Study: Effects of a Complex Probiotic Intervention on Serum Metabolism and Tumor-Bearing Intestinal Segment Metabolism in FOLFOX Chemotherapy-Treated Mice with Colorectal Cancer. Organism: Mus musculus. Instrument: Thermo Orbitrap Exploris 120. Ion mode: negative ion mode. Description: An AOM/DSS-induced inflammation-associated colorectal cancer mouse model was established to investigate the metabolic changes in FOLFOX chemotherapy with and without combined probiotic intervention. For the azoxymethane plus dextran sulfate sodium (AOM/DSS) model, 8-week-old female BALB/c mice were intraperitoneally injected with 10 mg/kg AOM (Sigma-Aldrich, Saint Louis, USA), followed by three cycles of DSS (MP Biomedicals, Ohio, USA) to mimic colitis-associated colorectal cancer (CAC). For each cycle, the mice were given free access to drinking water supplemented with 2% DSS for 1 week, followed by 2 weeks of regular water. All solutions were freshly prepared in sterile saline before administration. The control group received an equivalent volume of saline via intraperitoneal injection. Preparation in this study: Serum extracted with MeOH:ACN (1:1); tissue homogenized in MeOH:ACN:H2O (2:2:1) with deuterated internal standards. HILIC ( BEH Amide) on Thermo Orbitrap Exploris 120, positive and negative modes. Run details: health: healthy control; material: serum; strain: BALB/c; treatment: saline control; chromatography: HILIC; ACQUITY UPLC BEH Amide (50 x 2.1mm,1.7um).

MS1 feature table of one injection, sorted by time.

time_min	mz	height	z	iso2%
1.35	323.089	1.9e5	-	-
1.35	1092.265	1.5e5	-	-
1.35	624.660	1.4e5	-	-
1.35	1019.006	1.1e5	-	-
1.35	463.986	1.1e5	-	-
1.36	944.009	1.0e6	-	-
1.36	240.035	1.2e5	-	-
1.36	771.749	1.2e5	-	-
1.37	930.259	2.5e5	-	-
1.37	1103.516	1.5e5	-	-
1.37	1078.761	1.2e5	-	-
1.37	1132.018	1.1e5	-	-
1.37	1156.521	1.1e5	-	-
1.38	730.999	2.6e5	-	-
1.38	838.253	1.5e5	-	-
1.39	229.047	1.0e6	1	33
1.39	893.002	1.1e5	-	-
1.39	407.988	9.1e4	-	-
1.39	1012.506	9.0e4	-	-
1.39	604.329	8.8e4	-	-
1.40	163.039	3.3e5	-	-
1.40	123.949	2.2e5	-	-
1.40	929.670	1.0e5	-	-
1.40	588.659	9.3e4	-	-
1.40	127.943	8.4e4	-	-
1.41	730.000	3.3e5	-	-
1.41	1024.512	8.3e4	-	-
1.42	979.344	5.0e5	-	-
1.42	1011.262	2.2e5	-	-
1.42	946.672	1.4e5	-	-
1.42	1187.017	1.3e5	-	-
1.42	661.325	1.2e5	-	-
1.42	1174.763	8.6e4	-	-
1.42	728.502	8.0e4	-	-
1.43	1103.018	1.8e5	-	-
1.43	1015.010	1.6e5	-	-
1.43	181.036	1.6e5	-	-
1.43	313.237	1.2e5	-	-
1.45	251.077	2.7e5	-	-
1.45	917.009	2.5e5	-	-
1.45	839.254	1.2e5	-	-
1.45	1030.350	1.1e5	-	-
1.45	260.043	9.9e4	-	-
1.45	1037.673	9.1e4	-	-
1.46	125.946	2.0e5	-	-
1.46	1158.517	1.9e5	-	-
1.46	1143.767	1.2e5	-	-
1.46	675.666	1.2e5	-	-
1.46	1172.516	1.1e5	-	-
1.46	1034.676	9.9e4	-	-
1.46	932.005	9.9e4	-	-
1.46	1011.510	9.8e4	-	-
1.47	1050.681	6.2e5	-	-
1.47	944.258	3.0e5	2	-
1.47	947.337	1.2e5	-	-
1.47	1174.264	1.1e5	-	-
1.47	1094.013	1.0e5	-	-
1.47	1160.513	9.6e4	-	-
1.48	1017.342	4.2e5	-	-
1.48	925.675	2.1e5	-	-
1.48	289.086	1.7e5	-	-
1.48	928.761	9.8e4	-	-
1.48	201.034	8.6e4	-	-
1.49	287.089	4.8e5	-	-
1.49	1016.676	4.7e5	-	-
1.49	1105.015	3.2e5	-	-
1.49	1051.511	2.1e5	-	-
1.49	1063.763	1.9e5	-	-
1.49	929.261	1.8e5	-	-
1.49	915.511	1.7e5	-	-
1.49	1031.016	1.7e5	-	-
1.49	979.011	1.2e5	-	-
1.49	1010.012	1.2e5	-	-
1.49	1133.016	1.0e5	-	-
1.50	839.581	9.9e5	1	-
1.50	1052.678	5.9e5	-	-
1.50	942.511	4.7e5	-	-
1.50	1014.013	4.1e5	-	-
1.50	837.565	3.6e5	-	-
1.50	1034.344	3.4e5	-	-
1.50	1079.512	2.7e5	-	-
1.50	919.006	2.7e5	1	-
1.50	1065.263	2.6e5	1	-
1.50	1032.347	2.6e5	-	-
1.50	785.665	2.4e5	-	-
1.50	838.333	2.2e5	-	-
1.50	1019.338	1.8e5	-	-
1.50	1186.017	1.7e5	-	-
1.50	1169.771	1.6e5	-	-
1.50	1091.764	1.4e5	-	-
1.50	902.758	1.2e5	-	-
1.50	1075.518	1.1e5	-	-
1.50	1047.352	1.1e5	-	-
1.50	182.003	1.1e5	-	-
1.50	1079.759	1.1e5	-	-
1.50	201.053	9.6e4	-	-
1.51	945.007	9.4e5	2	-
1.51	1050.015	6.2e5	1	-
1.51	196.047	5.8e5	-	-
1.51	931.756	3.1e5	2	-
1.51	1010.263	3.0e5	-	-
1.51	840.663	2.9e5	-	-
1.51	944.674	2.9e5	-	-
1.51	918.007	2.6e5	-	-
1.51	785.499	2.1e5	-	-
1.51	943.343	1.8e5	-	-
1.51	1054.338	1.8e5	3	-
1.51	782.004	1.7e5	3	-
1.51	948.999	1.6e5	-	-
1.51	819.669	1.6e5	-	-
1.51	1144.767	1.6e5	-	-
1.51	982.339	1.3e5	-	-
1.51	893.000	1.3e5	-	-
1.51	1090.766	1.2e5	-	-
1.51	553.988	1.1e5	-	-
1.51	836.339	1.1e5	-	-
1.51	1024.013	1.1e5	-	-
1.51	1131.017	1.0e5	-	-
1.51	962.342	9.5e4	-	-
1.51	1118.266	9.0e4	-	-
1.52	158.033	1.1e6	-	-
1.52	946.006	8.7e5	-	-
1.52	1052.012	8.2e5	1	-
1.52	140.009	7.9e5	-	-
1.52	943.510	7.1e5	-	-
1.52	947.503	3.4e5	-	-
1.52	1005.684	2.7e5	1	-
1.52	1013.259	2.4e5	1	-
1.52	1171.268	2.3e5	-	-
1.52	977.347	2.2e5	1	-
1.52	659.995	2.0e5	-	-
1.52	220.031	1.9e5	-	-
1.52	1050.347	1.7e5	-	-
1.52	1016.342	1.6e5	-	-
1.52	942.261	1.4e5	-	-
1.52	889.508	1.3e5	-	-
1.52	659.054	1.3e5	-	-
1.52	1013.010	1.2e5	-	-
1.52	1049.683	1.2e5	-	-
1.52	809.535	1.1e5	-	-
1.52	961.677	9.7e4	-	-
1.53	300.038	6.0e5	-	-
1.53	980.676	5.2e5	1	-
1.53	1014.680	5.1e5	-	-
1.53	945.256	3.3e5	-	-
1.53	1079.013	3.1e5	-	-
1.53	1107.011	2.2e5	-	-
1.53	1048.018	2.1e5	-	-
1.53	904.256	2.1e5	-	-
1.53	838.567	1.9e5	-	-
1.53	1146.265	1.7e5	-	-
1.53	1014.345	1.1e5	-	-
1.53	984.669	1.0e5	-	-
1.53	867.609	9.9e4	-	-
1.53	228.008	9.9e4	-	-
1.54	1053.343	4.6e5	-	-
1.54	837.504	4.4e5	-	-
1.54	1033.678	3.5e5	-	-
1.54	1172.766	2.1e5	2	-
1.54	916.509	1.9e5	-	-
1.54	1091.268	1.4e5	-	-
1.54	837.259	1.3e5	-	-
1.54	873.650	1.1e5	-	-
1.54	1030.351	1.1e5	-	-
1.54	1133.512	1.0e5	-	-
1.56	917.507	2.7e5	-	-
1.56	1078.014	2.7e5	2	-
1.56	1055.340	2.1e5	-	-
1.56	1104.015	2.1e5	-	-
1.56	1065.761	1.9e5	-	-
1.56	1076.517	1.8e5	2	-
1.56	1157.019	1.6e5	-	-
1.56	924.345	1.6e5	-	-
1.56	1184.020	1.6e5	-	-
1.56	932.505	1.6e5	-	-
1.56	1081.009	1.6e5	-	-
1.56	676.331	1.4e5	-	-
1.56	1024.510	1.3e5	2	-
1.56	869.622	1.1e5	-	-
1.56	983.005	1.1e5	-	-
1.56	868.612	9.6e4	-	-
1.57	1015.345	5.7e5	-	-
1.57	94.183	5.2e5	-	-
1.57	942.012	4.8e5	-	-
1.57	943.260	2.5e5	-	-
1.57	835.008	2.5e5	-	-
1.57	1031.681	2.3e5	-	-
1.57	929.760	2.2e5	-	-
1.57	1049.017	1.9e5	-	-
1.57	1056.005	1.8e5	-	-
1.57	890.506	1.6e5	2	-
1.57	1063.266	1.6e5	1	-
1.57	800.004	1.6e5	-	-
1.57	840.997	1.5e5	-	-
1.57	732.996	1.5e5	-	-
1.57	692.001	1.1e5	-	-
1.58	944.508	8.4e5	-	-
1.58	873.338	3.5e5	-	-
1.58	1035.010	3.2e5	-	-
1.58	945.755	3.2e5	-	-
